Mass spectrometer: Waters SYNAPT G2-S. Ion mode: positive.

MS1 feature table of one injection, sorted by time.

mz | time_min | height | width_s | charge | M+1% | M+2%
331.7984 | 16.43 | 5.6e2 | 25 | - | - | -
544.3336 | 16.43 | 5.5e2 | 20 | - | - | -
380.7588 | 16.43 | 5.4e2 | 20 | - | - | -
446.7501 | 16.43 | 5.0e2 | 28 | - | - | -
234.8635 | 16.43 | 3.6e2 | 32 | - | - | -
497.7236 | 16.43 | 3.4e2 | 28 | - | - | -
295.8362 | 16.49 | 2.8e3 | 37 | - | - | -
448.7455 | 16.49 | 1.4e3 | 24 | - | - | -
454.7656 | 16.49 | 1.1e3 | 28 | - | - | -
335.7929 | 16.49 | 9.8e2 | 20 | - | - | -
297.8368 | 16.49 | 8.6e2 | 37 | - | - | -
419.7492 | 16.49 | 7.7e2 | 25 | - | - | -
322.7875 | 16.49 | 7.5e2 | 20 | - | - | -
552.6494 | 16.49 | 6.8e2 | 20 | - | - | -
290.8587 | 16.49 | 6.8e2 | 56 | - | - | -
486.7364 | 16.49 | 6.7e2 | 25 | - | - | -
330.7942 | 16.49 | 6.7e2 | 25 | - | - | -
334.7852 | 16.49 | 6.6e2 | 20 | - | - | -
403.7806 | 16.49 | 5.9e2 | 33 | - | - | -
398.7654 | 16.49 | 5.7e2 | 25 | - | - | -
445.7405 | 16.49 | 5.6e2 | 20 | - | - | -
314.7979 | 16.49 | 5.6e2 | 20 | - | - | -
367.7642 | 16.49 | 4.8e2 | 15 | - | - | -
535.6783 | 16.49 | 4.3e2 | 37 | - | - | -
336.8626 | 16.49 | 4.3e2 | 25 | - | - | -
412.7634 | 16.57 | 1.2e3 | 48 | - | - | -
408.7895 | 16.57 | 1.2e3 | 48 | - | - | -
279.8643 | 16.57 | 8.8e2 | 68 | - | - | -
435.7520 | 16.57 | 7.8e2 | 40 | - | - | -
380.7960 | 16.57 | 7.3e2 | 28 | - | - | -
362.7856 | 16.57 | 6.9e2 | 37 | - | - | -
373.8112 | 16.57 | 6.9e2 | 35 | - | - | -
499.7607 | 16.57 | 6.2e2 | 23 | - | - | -
390.7588 | 16.57 | 6.0e2 | 16 | - | - | -
457.7315 | 16.57 | 3.9e2 | 32 | - | - | -
327.8081 | 16.57 | 3.9e2 | 32 | - | - | -
519.7036 | 16.57 | 3.8e2 | 28 | - | - | -
334.8278 | 16.57 | 3.6e2 | 28 | - | - | -
275.8896 | 16.57 | 3.5e2 | 40 | - | - | -
438.7925 | 16.57 | 3.4e2 | 40 | - | - | -
